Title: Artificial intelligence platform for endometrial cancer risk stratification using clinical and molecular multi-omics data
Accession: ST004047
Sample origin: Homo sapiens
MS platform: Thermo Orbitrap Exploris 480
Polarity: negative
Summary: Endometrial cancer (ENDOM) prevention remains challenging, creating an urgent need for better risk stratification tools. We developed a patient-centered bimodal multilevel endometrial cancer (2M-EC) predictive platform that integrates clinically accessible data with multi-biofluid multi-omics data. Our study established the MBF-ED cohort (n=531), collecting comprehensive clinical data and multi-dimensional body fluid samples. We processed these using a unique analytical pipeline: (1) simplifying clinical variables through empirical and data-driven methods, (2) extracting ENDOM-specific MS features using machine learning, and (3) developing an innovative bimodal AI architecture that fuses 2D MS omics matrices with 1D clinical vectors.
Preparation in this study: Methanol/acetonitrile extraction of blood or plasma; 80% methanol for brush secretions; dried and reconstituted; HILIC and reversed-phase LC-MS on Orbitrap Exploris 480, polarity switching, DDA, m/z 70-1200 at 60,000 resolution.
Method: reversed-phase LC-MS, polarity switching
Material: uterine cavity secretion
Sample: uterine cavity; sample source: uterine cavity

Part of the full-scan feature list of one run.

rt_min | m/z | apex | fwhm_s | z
7.53 | 447.312 | 5.6e5 | 4 | -
7.53 | 321.129 | 5.3e5 | 4 | -
7.54 | 251.126 | 4.0e6 | 3 | 1
7.54 | 283.191 | 3.5e6 | 4 | 1
7.54 | 237.111 | 1.1e6 | 3 | -
7.54 | 349.236 | 9.9e5 | 3 | -
7.54 | 254.101 | 7.3e5 | 3 | -
7.54 | 305.174 | 5.9e5 | 4 | -
7.54 | 361.238 | 5.4e5 | 3 | -
7.55 | 323.223 | 2.3e6 | 4 | 1
7.55 | 271.191 | 2.3e6 | 4 | 1
7.55 | 397.205 | 1.3e6 | 6 | 1
7.55 | 196.089 | 9.6e5 | 5 | -
7.55 | 305.212 | 5.2e5 | 3 | -
7.56 | 209.118 | 7.2e5 | 4 | -
7.57 | 447.135 | 6.0e5 | 5 | -
7.57 | 265.181 | 5.2e5 | 7 | -
7.58 | 313.078 | 4.2e6 | 3 | 1
7.58 | 91.022 | 3.5e6 | 2 | -
7.58 | 297.047 | 3.4e6 | 3 | -
7.58 | 189.140 | 2.9e6 | 3 | 1
7.58 | 74.991 | 1.1e6 | 3 | -
7.58 | 298.047 | 7.6e5 | 3 | -
7.58 | 93.001 | 6.6e5 | 4 | -
7.59 | 359.184 | 5.4e6 | 3 | 1
7.59 | 205.160 | 3.5e6 | 3 | 1
7.59 | 362.158 | 2.9e6 | 3 | 1
7.59 | 381.166 | 2.8e6 | 4 | 1
7.59 | 367.212 | 1.8e6 | 3 | 1
7.59 | 221.155 | 1.5e6 | 4 | 1
7.59 | 233.191 | 1.5e6 | 3 | 1
7.59 | 345.168 | 1.5e6 | 4 | -
7.59 | 577.351 | 1.1e6 | 3 | -
7.59 | 335.139 | 1.0e6 | 3 | -
7.59 | 367.149 | 8.1e5 | 3 | -
7.59 | 231.175 | 8.1e5 | 4 | -
7.59 | 323.163 | 5.3e5 | 5 | -
7.60 | 101.934 | 2.3e6 | 15 | 1
7.60 | 96.960 | 1.7e6 | 11 | -
7.60 | 337.133 | 1.4e6 | 3 | 1
7.60 | 261.186 | 1.4e6 | 4 | -
7.60 | 361.200 | 9.0e5 | 4 | 1
7.60 | 350.210 | 7.6e5 | 4 | -
7.60 | 537.296 | 5.4e5 | 3 | -
7.61 | 121.029 | 3.2e6 | 17 | -
7.61 | 319.129 | 2.8e6 | 5 | 1
7.61 | 78.959 | 2.3e6 | 5 | -
7.61 | 335.223 | 1.4e6 | 19 | 1
7.61 | 315.104 | 5.8e5 | 4 | -
7.63 | 511.249 | 3.3e6 | 3 | 1
7.63 | 322.104 | 1.1e6 | 5 | -
7.63 | 321.168 | 5.2e5 | 3 | -
7.64 | 215.165 | 4.3e6 | 3 | 1
7.65 | 275.165 | 3.1e6 | 5 | 1
7.65 | 295.191 | 1.3e6 | 4 | -
7.65 | 498.289 | 1.0e6 | 5 | 1
7.65 | 262.148 | 7.7e5 | 4 | -
7.66 | 247.170 | 5.2e6 | 3 | 1
7.66 | 227.202 | 4.5e6 | 4 | 1
7.66 | 291.160 | 1.0e6 | 3 | 1
7.67 | 412.966 | 3.5e6 | 4 | 1
7.67 | 425.200 | 1.4e6 | 5 | 1
7.67 | 278.122 | 1.3e6 | 3 | -
7.67 | 307.122 | 1.3e6 | 3 | 1
7.67 | 263.129 | 8.3e5 | 5 | -
7.67 | 346.975 | 7.0e5 | 4 | -
7.68 | 512.270 | 8.5e5 | 7 | 1
7.68 | 257.212 | 6.4e5 | 6 | -
7.68 | 277.217 | 5.5e5 | 5 | -
7.69 | 255.631 | 4.7e6 | 6 | 2
7.69 | 491.184 | 1.0e6 | 3 | 1
7.70 | 241.181 | 1.0e6 | 4 | 1
7.70 | 269.176 | 7.2e5 | 11 | -
7.71 | 356.281 | 3.0e6 | 4 | 1
7.71 | 223.113 | 1.9e6 | 7 | 1
7.71 | 281.139 | 1.2e6 | 3 | 1
7.72 | 337.133 | 1.0e6 | 4 | -
7.72 | 257.176 | 7.4e5 | 4 | -
7.74 | 277.144 | 1.1e6 | 4 | 1
7.75 | 333.207 | 2.0e6 | 4 | 1
7.75 | 101.934 | 2.0e6 | 7 | -
7.75 | 220.147 | 1.8e6 | 4 | -
7.75 | 323.186 | 8.7e5 | 4 | -
7.75 | 345.264 | 6.8e5 | 4 | -
7.76 | 376.226 | 3.5e6 | 4 | 1
7.76 | 473.291 | 8.9e5 | 3 | 1
7.76 | 345.244 | 7.6e5 | 4 | 1
7.76 | 232.171 | 7.0e5 | 3 | -
7.76 | 265.181 | 6.2e5 | 17 | -
7.77 | 447.275 | 1.9e6 | 4 | 1
7.77 | 403.285 | 1.8e6 | 4 | 1
7.77 | 331.189 | 8.5e5 | 4 | 1
7.79 | 343.249 | 1.0e6 | 5 | 1
7.79 | 313.181 | 7.3e5 | 4 | 1
7.79 | 249.135 | 7.0e5 | 3 | -
7.79 | 427.285 | 6.9e5 | 4 | 1
7.79 | 297.207 | 5.9e5 | 9 | -
7.80 | 315.254 | 2.3e6 | 4 | -
7.80 | 347.163 | 1.0e6 | 6 | 1
7.80 | 281.212 | 1.0e6 | 4 | 1
7.80 | 283.110 | 6.4e5 | 5 | -
7.80 | 448.934 | 5.3e5 | 3 | -
7.81 | 294.244 | 2.9e6 | 4 | 1
7.81 | 463.306 | 1.5e6 | 5 | 1
7.81 | 230.155 | 1.5e6 | 4 | 1
7.81 | 397.223 | 8.9e5 | 4 | 1
7.81 | 419.317 | 7.2e5 | 5 | 1
7.81 | 401.306 | 5.4e5 | 3 | 1
7.81 | 371.244 | 5.3e5 | 4 | -
7.82 | 83.025 | 5.5e6 | 11 | -
7.82 | 307.189 | 1.5e6 | 3 | 1
7.82 | 267.197 | 8.5e5 | 4 | -
7.83 | 253.217 | 2.9e6 | 6 | 1
7.83 | 223.134 | 2.2e6 | 3 | 1
7.83 | 116.921 | 1.2e6 | 42 | -
7.83 | 526.315 | 1.0e6 | 3 | -
7.83 | 452.278 | 8.6e5 | 5 | 1
7.83 | 265.141 | 8.4e5 | 3 | -
7.83 | 357.207 | 6.0e5 | 5 | -
7.85 | 600.331 | 1.8e6 | 4 | 1
7.85 | 526.293 | 1.5e6 | 4 | 1
7.85 | 433.333 | 5.8e5 | 3 | -
7.86 | 275.165 | 1.1e6 | 4 | -
7.86 | 243.196 | 6.7e5 | 3 | -
7.87 | 391.285 | 5.5e6 | 4 | 1
7.87 | 239.165 | 1.8e6 | 4 | 1
7.87 | 241.181 | 1.8e6 | 5 | 1
7.87 | 116.921 | 1.4e6 | 5 | -
7.87 | 203.155 | 8.9e5 | 3 | -
7.87 | 328.212 | 5.8e5 | 4 | -
7.88 | 239.126 | 4.4e6 | 3 | 1
7.88 | 256.117 | 3.9e6 | 3 | 1
7.88 | 121.029 | 3.5e6 | 16 | -
7.88 | 295.228 | 3.3e6 | 4 | 1
7.88 | 306.117 | 1.4e6 | 3 | -
7.88 | 327.218 | 1.1e6 | 10 | -
7.88 | 229.098 | 1.1e6 | 3 | -
7.88 | 117.929 | 1.0e6 | 115 | -
7.88 | 335.145 | 9.1e5 | 3 | -
7.88 | 389.268 | 8.9e5 | 3 | -
7.88 | 407.164 | 7.5e5 | 4 | -
7.88 | 151.149 | 7.3e5 | 2 | -
7.89 | 356.281 | 4.3e6 | 4 | 1
7.89 | 248.166 | 2.8e6 | 3 | -
7.89 | 215.165 | 2.6e6 | 4 | 1
7.89 | 576.330 | 1.7e6 | 7 | 1
7.89 | 502.293 | 1.6e6 | 7 | 1
7.89 | 343.228 | 1.5e6 | 7 | 1
7.89 | 354.265 | 1.2e6 | 5 | -
7.89 | 277.142 | 1.1e6 | 3 | -
7.89 | 468.406 | 9.8e5 | 3 | -
7.89 | 220.171 | 9.7e5 | 4 | -
7.89 | 339.254 | 5.6e5 | 5 | -
7.90 | 101.934 | 2.8e6 | 7 | -
7.90 | 435.312 | 1.1e6 | 6 | 1
7.90 | 262.181 | 6.6e5 | 4 | -
7.91 | 315.254 | 5.2e6 | 4 | 1
7.91 | 307.122 | 2.0e6 | 3 | 1
7.91 | 319.228 | 1.6e6 | 5 | 1
7.91 | 280.622 | 1.2e6 | 8 | 2
7.92 | 83.025 | 5.7e6 | 5 | -
7.92 | 303.233 | 2.6e6 | 4 | 1
7.92 | 328.162 | 9.3e5 | 6 | -
7.92 | 497.289 | 6.6e5 | 4 | -
7.92 | 455.247 | 5.7e5 | 5 | -
7.92 | 301.217 | 5.6e5 | 3 | -
7.93 | 511.304 | 2.0e6 | 4 | -
7.93 | 237.117 | 1.2e6 | 4 | -
7.93 | 353.231 | 1.0e6 | 6 | 1
7.93 | 514.278 | 9.7e5 | 4 | 1
7.95 | 337.133 | 3.6e6 | 3 | 1
7.95 | 288.106 | 7.7e5 | 4 | 1
7.95 | 361.275 | 7.4e5 | 4 | 1
7.95 | 513.322 | 6.8e5 | 4 | 1
7.95 | 322.148 | 5.2e5 | 3 | -
7.96 | 256.192 | 2.2e6 | 4 | 1
7.96 | 529.289 | 1.2e6 | 3 | 1
7.96 | 227.202 | 1.2e6 | 5 | 1
7.96 | 246.150 | 8.8e5 | 4 | -
7.96 | 239.202 | 6.0e5 | 13 | -
7.96 | 608.318 | 5.6e5 | 3 | -
7.97 | 281.166 | 3.1e6 | 4 | 1
7.97 | 474.262 | 2.4e6 | 6 | 1
7.97 | 361.236 | 7.1e5 | 4 | -
7.98 | 462.963 | 1.3e6 | 4 | -
7.98 | 275.165 | 9.1e5 | 4 | -
7.98 | 615.296 | 8.7e5 | 4 | 1
7.99 | 484.364 | 6.8e5 | 3 | 1
8.00 | 241.181 | 5.2e6 | 3 | 1
8.00 | 221.155 | 5.1e6 | 5 | 1
8.00 | 292.191 | 1.1e6 | 9 | 1
8.00 | 1155.746 | 9.5e5 | 3 | 1
8.00 | 1145.717 | 6.6e5 | 4 | 1
8.01 | 317.212 | 1.4e6 | 5 | 1
8.01 | 373.274 | 7.3e5 | 3 | -
8.02 | 237.149 | 2.1e6 | 4 | 1
8.02 | 435.102 | 2.1e6 | 5 | 1
8.02 | 1111.719 | 1.4e6 | 3 | 1
8.02 | 307.177 | 1.3e6 | 3 | 1
8.02 | 1101.692 | 1.1e6 | 4 | 1
8.03 | 333.205 | 4.1e6 | 3 | 1
8.03 | 235.170 | 3.1e6 | 4 | 1
8.03 | 277.144 | 9.1e5 | 5 | -
8.03 | 207.139 | 5.8e5 | 4 | -
8.03 | 265.217 | 5.5e5 | 13 | -
8.04 | 424.247 | 2.8e6 | 4 | 1
8.04 | 1067.693 | 1.9e6 | 3 | 1
8.04 | 1057.665 | 1.5e6 | 4 | 1
8.04 | 277.217 | 9.3e5 | 4 | 1
8.04 | 1084.685 | 8.1e5 | 4 | 1
8.04 | 120.191 | 8.0e5 | 3 | -
8.04 | 377.231 | 6.8e5 | 4 | -
8.04 | 243.953 | 6.4e5 | 58 | -
8.06 | 293.212 | 5.2e6 | 7 | 1
8.06 | 263.150 | 3.7e6 | 3 | -
8.06 | 321.244 | 5.2e5 | 4 | -
8.07 | 1023.667 | 2.6e6 | 4 | 1
8.07 | 1013.638 | 2.1e6 | 3 | 1
8.07 | 538.315 | 1.6e6 | 6 | -
8.07 | 1040.657 | 1.1e6 | 5 | 1
8.07 | 373.045 | 8.0e5 | 3 | -
8.07 | 115.411 | 6.4e5 | 4 | -
8.07 | 528.286 | 5.8e5 | 5 | -
8.07 | 634.333 | 5.5e5 | 4 | -
8.08 | 629.321 | 3.0e6 | 4 | 1
8.08 | 612.330 | 2.0e6 | 4 | 1
8.08 | 365.269 | 8.7e5 | 5 | 1
8.08 | 286.184 | 6.1e5 | 5 | -
8.09 | 299.223 | 1.1e6 | 4 | 1
8.09 | 708.349 | 7.5e5 | 3 | -
8.09 | 602.302 | 7.3e5 | 4 | -
8.10 | 979.641 | 3.4e6 | 4 | 1
8.10 | 479.297 | 3.4e6 | 6 | 1
8.10 | 969.613 | 2.4e6 | 4 | 1
8.10 | 555.305 | 1.9e6 | 7 | -
8.10 | 239.144 | 1.9e6 | 3 | 1
8.10 | 996.629 | 1.3e6 | 4 | 1
8.10 | 487.327 | 9.6e5 | 4 | 1
8.10 | 110.519 | 8.5e5 | 4 | -
8.10 | 276.160 | 5.7e5 | 3 | -
8.11 | 267.196 | 4.4e6 | 3 | 1
8.11 | 149.010 | 2.9e6 | 3 | -
8.11 | 166.040 | 1.2e6 | 4 | -
8.11 | 454.325 | 8.2e5 | 3 | -
8.11 | 475.305 | 7.6e5 | 5 | 1
8.12 | 935.615 | 4.1e6 | 3 | 1
8.12 | 925.587 | 3.2e6 | 3 | 1
8.12 | 581.321 | 2.7e6 | 3 | -
8.12 | 105.516 | 2.2e6 | 3 | -
8.12 | 952.603 | 1.6e6 | 3 | -
8.12 | 105.627 | 1.1e6 | 3 | -
8.12 | 275.150 | 6.1e5 | 3 | -
8.12 | 660.349 | 6.1e5 | 3 | -
8.13 | 89.024 | 3.3e6 | 5 | -
8.13 | 225.128 | 3.0e6 | 5 | 1
8.13 | 570.341 | 2.5e6 | 4 | 1
8.13 | 564.330 | 2.3e6 | 3 | -
8.13 | 496.304 | 1.9e6 | 4 | 1
8.13 | 280.091 | 8.3e5 | 3 | -
8.13 | 466.293 | 6.4e5 | 3 | -
8.14 | 253.217 | 2.5e6 | 9 | 1
8.14 | 908.576 | 1.8e6 | 4 | 1
8.14 | 323.223 | 1.5e6 | 14 | 1
8.14 | 100.735 | 1.2e6 | 4 | -
8.14 | 279.158 | 1.1e6 | 3 | -
8.14 | 251.060 | 1.0e6 | 3 | -
8.14 | 305.249 | 8.5e5 | 5 | -
8.14 | 379.180 | 5.7e5 | 3 | -
8.14 | 281.088 | 5.1e5 | 5 | -
8.15 | 891.589 | 4.6e6 | 4 | 1
8.15 | 327.233 | 3.8e6 | 3 | 1
8.15 | 881.560 | 3.2e6 | 4 | 1
8.15 | 497.348 | 6.8e5 | 11 | -
8.15 | 592.265 | 6.7e5 | 3 | -
8.17 | 277.144 | 3.7e6 | 4 | 1
8.17 | 1067.610 | 2.8e6 | 3 | 1
8.17 | 578.302 | 2.5e6 | 4 | 1
8.17 | 606.281 | 1.9e6 | 4 | 1
8.17 | 609.256 | 1.7e6 | 4 | 1
8.17 | 596.334 | 1.5e6 | 3 | 1
8.17 | 234.150 | 1.2e6 | 3 | -
8.17 | 684.349 | 1.0e6 | 3 | -
8.17 | 457.236 | 6.2e5 | 3 | -
8.17 | 214.049 | 5.2e5 | 10 | -
8.18 | 847.562 | 5.1e6 | 3 | 1
8.18 | 552.273 | 4.3e6 | 4 | 1
8.18 | 837.534 | 3.6e6 | 3 | 1
8.18 | 95.732 | 3.1e6 | 3 | -
8.18 | 864.551 | 1.5e6 | 3 | -
8.18 | 95.843 | 1.2e6 | 3 | -
8.18 | 1043.610 | 9.9e5 | 4 | 1
8.18 | 401.231 | 6.4e5 | 5 | -
8.18 | 543.273 | 6.4e5 | 3 | -
8.18 | 301.217 | 5.5e5 | 3 | -
8.18 | 339.200 | 5.4e5 | 7 | -
8.19 | 289.181 | 1.7e6 | 5 | -
8.19 | 265.181 | 5.3e5 | 6 | -
8.20 | 267.158 | 1.1e6 | 3 | -
8.20 | 269.628 | 8.1e5 | 5 | -
8.20 | 253.142 | 6.4e5 | 2 | -
8.20 | 1121.676 | 6.0e5 | 3 | -
8.21 | 803.536 | 5.0e6 | 4 | 1
8.21 | 89.024 | 3.8e6 | 34 | -
8.21 | 453.322 | 3.7e6 | 4 | 1
8.21 | 793.508 | 3.5e6 | 4 | 1
8.21 | 90.840 | 2.9e6 | 3 | -
8.21 | 820.522 | 1.5e6 | 4 | 1
8.21 | 704.487 | 1.3e6 | 3 | -
8.21 | 90.952 | 1.2e6 | 3 | -
8.21 | 468.273 | 8.5e5 | 3 | -
8.21 | 285.243 | 7.5e5 | 9 | -
8.21 | 361.275 | 5.2e5 | 3 | -
8.22 | 1097.678 | 3.8e6 | 3 | 1
8.22 | 554.301 | 3.4e6 | 5 | 1
8.22 | 433.236 | 1.7e6 | 5 | -
8.22 | 660.348 | 1.4e6 | 4 | 1
8.22 | 519.272 | 1.4e6 | 4 | -
8.22 | 897.574 | 8.0e5 | 3 | -
8.22 | 224.069 | 6.4e5 | 7 | -
8.22 | 229.181 | 5.5e5 | 3 | -
8.22 | 646.333 | 5.3e5 | 4 | -
8.23 | 271.228 | 3.3e6 | 3 | -
8.23 | 419.194 | 9.4e5 | 4 | -
8.24 | 247.170 | 5.4e6 | 3 | 1
8.24 | 540.330 | 5.3e6 | 3 | 1
8.24 | 759.510 | 4.7e6 | 5 | 1
8.24 | 582.281 | 3.4e6 | 4 | 1
8.24 | 628.361 | 2.9e6 | 3 | 1
8.24 | 85.948 | 2.9e6 | 3 | -
8.24 | 554.324 | 1.9e6 | 5 | 1
8.24 | 776.498 | 1.1e6 | 4 | -
8.24 | 600.203 | 1.0e6 | 3 | -
8.24 | 241.217 | 7.1e5 | 11 | -
8.24 | 845.522 | 5.8e5 | 3 | -
8.25 | 466.294 | 5.2e6 | 4 | 1
8.25 | 481.353 | 5.0e6 | 5 | 1
8.25 | 749.481 | 3.6e6 | 5 | 1
8.25 | 585.256 | 3.4e6 | 4 | 1
8.25 | 189.128 | 1.6e6 | 3 | -
8.25 | 568.265 | 1.3e6 | 3 | -
8.25 | 512.960 | 1.2e6 | 4 | -
8.25 | 842.547 | 7.9e5 | 3 | -
8.25 | 521.348 | 7.2e5 | 3 | -
8.25 | 740.522 | 6.4e5 | 19 | -
8.26 | 543.390 | 1.2e6 | 4 | -
8.26 | 814.498 | 9.2e5 | 4 | -
8.26 | 586.345 | 8.8e5 | 3 | -
8.26 | 503.336 | 8.2e5 | 6 | -
8.26 | 251.132 | 7.9e5 | 3 | -
8.26 | 458.349 | 7.2e5 | 3 | -
8.26 | 158.971 | 5.2e5 | 8 | -
8.28 | 705.455 | 4.3e6 | 3 | 1
8.28 | 715.484 | 4.0e6 | 3 | 1
8.28 | 243.196 | 3.7e6 | 3 | 1
8.28 | 81.056 | 2.5e6 | 4 | -
8.28 | 307.122 | 2.1e6 | 4 | -
8.28 | 349.238 | 1.7e6 | 10 | -
8.28 | 255.631 | 1.1e6 | 9 | -
8.28 | 81.168 | 1.0e6 | 3 | -
8.28 | 798.521 | 7.8e5 | 3 | -
8.28 | 457.316 | 6.5e5 | 5 | -
8.29 | 269.212 | 3.8e6 | 5 | -
8.29 | 555.339 | 3.3e6 | 3 | -
8.29 | 235.170 | 2.0e6 | 3 | -
8.29 | 313.142 | 1.5e6 | 3 | -
8.29 | 408.252 | 1.2e6 | 3 | -
8.29 | 234.102 | 1.1e6 | 3 | -
8.29 | 206.851 | 7.5e5 | 32 | -
8.29 | 801.497 | 7.1e5 | 3 | -
8.29 | 689.486 | 7.1e5 | 2 | -
8.29 | 84.991 | 5.9e5 | 3 | -
8.29 | 371.221 | 5.4e5 | 5 | -
8.30 | 249.149 | 2.2e6 | 4 | -
8.30 | 180.860 | 1.8e6 | 17 | -
8.30 | 544.266 | 1.6e6 | 3 | -
8.30 | 534.236 | 1.2e6 | 3 | -
8.30 | 321.244 | 1.1e6 | 9 | -
8.30 | 995.609 | 1.1e6 | 7 | 1
8.30 | 770.473 | 1.1e6 | 4 | 1
8.30 | 182.862 | 6.8e5 | 24 | -
8.30 | 301.217 | 6.0e5 | 4 | -
8.30 | 196.038 | 5.7e5 | 6 | -
8.30 | 179.860 | 5.5e5 | 15 | -
8.30 | 118.927 | 5.5e5 | 11 | -
8.31 | 561.256 | 4.9e6 | 4 | 1
8.31 | 558.281 | 3.0e6 | 4 | 1
8.31 | 405.265 | 2.1e6 | 3 | -
8.31 | 76.165 | 2.0e6 | 3 | -
8.31 | 325.239 | 1.6e6 | 5 | -
8.31 | 754.495 | 1.2e6 | 3 | -
8.31 | 757.468 | 1.2e6 | 3 | -
8.31 | 483.369 | 1.1e6 | 7 | -
8.31 | 975.545 | 9.5e5 | 3 | -
8.31 | 576.204 | 9.4e5 | 3 | -
8.31 | 227.144 | 8.5e5 | 3 | -
8.31 | 76.276 | 6.9e5 | 3 | -
8.31 | 263.165 | 6.9e5 | 5 | -
8.31 | 433.296 | 6.7e5 | 17 | -
8.31 | 708.457 | 6.7e5 | 5 | -
8.32 | 661.430 | 3.0e6 | 4 | 1
